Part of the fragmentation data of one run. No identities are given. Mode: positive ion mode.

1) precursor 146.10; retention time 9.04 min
mz,intensity
72.9352,100

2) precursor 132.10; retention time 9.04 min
mz,intensity
62.9290,100
103.9536,86
90.9393,80
71.9267,36

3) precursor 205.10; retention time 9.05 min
mz,intensity
149.0221,100
106.0741,45
177.1304,29
163.1061,28
187.1432,15

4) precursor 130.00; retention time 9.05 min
mz,intensity
130.0703,100
129.0661,100

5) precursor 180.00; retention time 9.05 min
mz,intensity
134.0958,100

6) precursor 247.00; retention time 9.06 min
mz,intensity
229.1426,100
171.0992,31
125.0962,18
97.1004,6
55.0539,5
232.0979,3
83.0845,3
135.0789,3
125.0569,3
193.1193,2

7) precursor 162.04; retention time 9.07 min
mz,intensity
73.0277,100
116.0712,32
70.0645,19
147.1024,13

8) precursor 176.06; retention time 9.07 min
mz,intensity
176.1101,100
176.0652,50

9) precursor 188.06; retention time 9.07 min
mz,intensity
188.1111,100

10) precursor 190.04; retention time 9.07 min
mz,intensity
130.0611,100

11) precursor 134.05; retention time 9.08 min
mz,intensity
73.0270,100

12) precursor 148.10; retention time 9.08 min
mz,intensity
148.0999,100
91.0606,63

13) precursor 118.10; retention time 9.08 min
mz,intensity
58.0647,100
59.0729,34
55.9363,7
72.9382,6
56.9440,3
89.9400,2
71.9289,2

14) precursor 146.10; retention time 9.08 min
mz,intensity
56.9424,100

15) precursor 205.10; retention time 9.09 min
mz,intensity
189.0726,100
149.0272,59
128.0691,44
115.0484,31
91.0526,19

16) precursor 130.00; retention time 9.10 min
mz,intensity
129.0574,100

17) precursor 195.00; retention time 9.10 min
mz,intensity
163.0761,100
177.0879,96
117.0731,91
165.0748,70
79.0554,64
121.0693,40
77.0402,32
149.0919,15

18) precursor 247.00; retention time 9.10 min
mz,intensity
229.1438,100
171.1005,20
125.0955,12
97.1008,10
55.0537,4
83.0862,4
153.0881,4
125.0571,3
135.0813,3
211.1324,3

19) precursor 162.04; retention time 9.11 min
mz,intensity
73.0273,100
116.0708,66
144.0605,17
70.0671,11
72.0434,3

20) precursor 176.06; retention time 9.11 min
mz,intensity
176.0613,100
91.0520,20

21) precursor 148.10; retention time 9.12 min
mz,intensity
120.0855,100

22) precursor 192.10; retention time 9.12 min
mz,intensity
77.0351,100

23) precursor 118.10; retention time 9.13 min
mz,intensity
58.0647,100
59.0720,27
72.9355,7
71.9287,2

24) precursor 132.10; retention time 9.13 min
mz,intensity
73.9355,100

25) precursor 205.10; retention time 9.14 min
mz,intensity
163.1131,100
149.0200,96
159.1159,49
105.0661,40

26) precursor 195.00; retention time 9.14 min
mz,intensity
136.0517,100
135.1127,76
93.0676,55
165.0804,21
159.1159,21
79.0533,15

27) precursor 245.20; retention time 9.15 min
mz,intensity
245.0869,100
245.1367,38
245.1521,38
245.1018,12

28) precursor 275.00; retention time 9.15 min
mz,intensity
125.0953,100
257.1365,87
143.1037,60
115.0369,44
87.0423,37
55.0513,34
97.0960,27
260.1608,22
257.1731,22
144.0495,22

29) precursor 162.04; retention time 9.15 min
mz,intensity
73.0280,100
116.0709,48
70.0677,18
134.0982,11

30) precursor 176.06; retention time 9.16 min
mz,intensity
176.0977,100
176.0526,50
176.0629,42

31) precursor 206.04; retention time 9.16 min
mz,intensity
73.0290,100

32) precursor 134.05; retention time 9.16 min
mz,intensity
73.0267,100

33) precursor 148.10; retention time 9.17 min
mz,intensity
148.0858,100
148.0369,20

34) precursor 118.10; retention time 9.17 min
mz,intensity
58.0647,100
59.0720,28
72.9369,6
71.9292,3

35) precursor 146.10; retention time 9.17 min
mz,intensity
72.9387,100

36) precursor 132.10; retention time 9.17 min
mz,intensity
62.9275,100
86.0963,52

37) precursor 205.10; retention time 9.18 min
mz,intensity
149.0221,100
163.1087,81
159.1096,46
146.0607,44
91.0517,26
105.0690,19
162.1007,12

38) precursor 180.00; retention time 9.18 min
mz,intensity
180.0655,100

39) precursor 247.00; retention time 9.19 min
mz,intensity
229.1417,100
171.1011,26
125.0954,16
83.0865,4
97.1016,4
55.0542,3
125.0659,2

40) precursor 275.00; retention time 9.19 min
mz,intensity
257.1865,100
144.0452,78
125.0980,64
119.0869,50
221.1548,45
121.0683,33
107.0825,31
77.0345,27
221.1716,23
95.0836,22

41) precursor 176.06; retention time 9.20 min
mz,intensity
176.0587,100
150.0461,31

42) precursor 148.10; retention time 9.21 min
mz,intensity
148.0846,100

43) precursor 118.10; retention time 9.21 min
mz,intensity
58.0650,100
59.0715,24
72.9363,9
71.9326,5
55.9350,4
58.8946,3
89.9465,2

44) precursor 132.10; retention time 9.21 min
mz,intensity
72.9368,100
62.9255,15

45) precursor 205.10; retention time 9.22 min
mz,intensity
77.0440,100
105.0371,52
149.0238,46
149.0355,31
131.0863,29
205.1015,18
162.1006,16
128.0632,14
105.0682,13

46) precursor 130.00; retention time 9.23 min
mz,intensity
84.0794,100

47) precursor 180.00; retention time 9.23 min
mz,intensity
178.0745,100

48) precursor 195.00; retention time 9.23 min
mz,intensity
165.0685,100
177.0874,30
163.0762,28
91.0530,21
149.1285,18
135.1135,17
163.0686,9
55.0170,5

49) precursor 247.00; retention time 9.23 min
mz,intensity
229.1430,100
171.0997,28
125.0945,16
97.1002,8
55.0537,6
153.0905,4
83.0854,3
135.0758,3
107.0803,2

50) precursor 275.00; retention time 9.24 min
mz,intensity
144.0429,100
221.1501,16
132.0091,12
86.0055,9
116.0507,9
91.0536,5
239.1590,5
257.1790,4
79.0520,3
116.0431,3

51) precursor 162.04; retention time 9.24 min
mz,intensity
73.0289,100
116.0648,28
116.0728,19
147.1055,12
146.0984,6
70.0630,2

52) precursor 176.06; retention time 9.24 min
mz,intensity
146.0984,100

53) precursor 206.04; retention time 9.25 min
mz,intensity
160.0933,100
73.0333,61
73.0264,54
77.0364,14

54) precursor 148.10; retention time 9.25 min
mz,intensity
148.1062,100

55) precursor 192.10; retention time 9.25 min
mz,intensity
77.0376,100

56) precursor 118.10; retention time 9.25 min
mz,intensity
58.0648,100
59.0727,29
72.9370,12
55.9333,5
71.9307,4

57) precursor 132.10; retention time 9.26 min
mz,intensity
62.9315,100
89.9396,90
55.9351,35

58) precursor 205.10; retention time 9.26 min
mz,intensity
149.0236,100
145.0986,66

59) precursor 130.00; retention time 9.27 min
mz,intensity
59.9305,100

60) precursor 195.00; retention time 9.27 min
mz,intensity
165.0788,100
149.1011,54
167.0735,43
163.0709,43
107.0848,35
149.1322,27

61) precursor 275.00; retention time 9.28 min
mz,intensity
144.0442,100
132.0078,15
257.1898,8
126.0166,6
116.0535,5
179.9336,4
123.0775,3
116.0477,3
86.0097,3
187.1084,3

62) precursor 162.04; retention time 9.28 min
mz,intensity
73.0280,100
116.0739,30
70.0641,8

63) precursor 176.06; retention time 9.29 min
mz,intensity
176.0633,100

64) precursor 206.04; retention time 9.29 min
mz,intensity
160.0982,100
73.0266,34

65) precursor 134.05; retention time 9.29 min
mz,intensity
73.0268,100

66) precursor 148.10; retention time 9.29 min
mz,intensity
130.0675,100

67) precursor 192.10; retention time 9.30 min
mz,intensity
192.0899,100
192.1704,18

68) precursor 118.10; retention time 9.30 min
mz,intensity
58.0650,100
59.0730,21
72.9359,11
71.9314,5
56.0502,4
59.9311,3
89.9380,2
76.9346,2

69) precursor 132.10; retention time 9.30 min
mz,intensity
73.9370,100
71.9331,66
55.9332,58
62.9289,41
89.9390,25

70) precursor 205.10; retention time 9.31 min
mz,intensity
149.0242,100
93.0749,49
79.0626,45
121.1037,42
128.0614,29

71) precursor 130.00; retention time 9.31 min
mz,intensity
84.0813,100

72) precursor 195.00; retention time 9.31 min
mz,intensity
135.1255,100
95.0525,72
136.0476,72
165.0653,63
153.1289,61
121.0647,54
165.0764,47
137.0993,43
69.0680,41
67.0523,40

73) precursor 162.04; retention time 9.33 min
mz,intensity
73.0279,100
116.0697,36
144.0614,9
70.0676,8
134.0728,2

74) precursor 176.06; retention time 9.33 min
mz,intensity
176.0578,100
120.0894,55

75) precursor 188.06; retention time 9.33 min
mz,intensity
146.8961,100

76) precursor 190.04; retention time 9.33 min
mz,intensity
130.0710,100

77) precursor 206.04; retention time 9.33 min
mz,intensity
77.0418,100
173.1234,43
73.0274,42
160.0941,21

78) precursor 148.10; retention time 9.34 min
mz,intensity
148.0987,100
148.0780,12

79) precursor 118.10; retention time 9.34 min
mz,intensity
58.0646,100
59.0730,35
72.9376,13
71.9286,10
89.9389,8
55.9349,4
59.9310,3
56.0526,2

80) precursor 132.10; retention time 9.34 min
mz,intensity
71.9268,100
90.9399,50

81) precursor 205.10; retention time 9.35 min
mz,intensity
149.0279,100
159.0741,89
189.0780,64
129.0659,53
149.0221,43
146.0666,42

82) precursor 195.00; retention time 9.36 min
mz,intensity
136.0515,100
163.0755,88
91.0549,72
165.0664,51
79.0537,45
177.1246,44
93.0682,32
121.0604,29
159.1133,25
77.0356,23

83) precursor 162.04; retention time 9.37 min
mz,intensity
73.0276,100
116.0709,39
70.0668,15
134.0630,3

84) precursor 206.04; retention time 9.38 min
mz,intensity
160.0955,100

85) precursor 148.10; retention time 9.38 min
mz,intensity
148.0861,100

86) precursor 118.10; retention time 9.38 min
mz,intensity
58.0650,100
59.0719,26
72.9357,11
56.0485,5
55.9325,3
89.9399,3
71.9278,2

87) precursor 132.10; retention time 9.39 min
mz,intensity
72.9344,100
62.9271,49
73.9366,25

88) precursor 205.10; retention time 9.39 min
mz,intensity
205.0994,100
105.0761,99
190.0809,75
149.0232,66
65.0379,6

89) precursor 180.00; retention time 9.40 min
mz,intensity
180.1052,100
180.0876,75

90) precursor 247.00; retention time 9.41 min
mz,intensity
229.1426,100
171.1005,34
125.0953,18
97.1002,10
55.0551,7
83.0839,5
69.0726,4
153.0913,3
201.1314,2
109.0629,2

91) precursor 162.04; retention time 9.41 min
mz,intensity
73.0277,100
116.0687,64

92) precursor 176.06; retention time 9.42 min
mz,intensity
176.0525,100
176.0580,44

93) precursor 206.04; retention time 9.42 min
mz,intensity
73.0289,100
72.9394,9

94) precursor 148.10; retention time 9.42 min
mz,intensity
148.0842,100
148.1168,100
148.0369,50

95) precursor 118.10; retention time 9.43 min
mz,intensity
58.0639,100
59.0723,29
55.9330,14
72.9354,12
71.9296,9
59.9293,5
72.9448,4
89.9392,3
56.9385,3

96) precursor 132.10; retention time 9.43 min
mz,intensity
72.9358,100

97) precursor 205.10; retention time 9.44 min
mz,intensity
205.0984,100
149.0159,34
115.0549,20
159.1169,18
141.0640,17
128.0616,16
177.1200,6
145.0670,6

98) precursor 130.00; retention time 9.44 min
mz,intensity
84.0445,100

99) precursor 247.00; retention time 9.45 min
mz,intensity
229.1436,100
171.1003,31
125.0937,12
97.1003,6
55.0530,6
201.1226,4
143.0693,4
155.0794,4
189.1096,3
230.1440,2

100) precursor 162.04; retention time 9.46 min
mz,intensity
73.0276,100
116.0691,58
144.0647,27
118.0710,20
134.1063,14
91.0581,11
70.0635,8
92.0591,7
79.0517,7
144.0868,6

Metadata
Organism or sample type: Mus musculus
Mass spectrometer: ABI Sciex 5600 TripleTOF
This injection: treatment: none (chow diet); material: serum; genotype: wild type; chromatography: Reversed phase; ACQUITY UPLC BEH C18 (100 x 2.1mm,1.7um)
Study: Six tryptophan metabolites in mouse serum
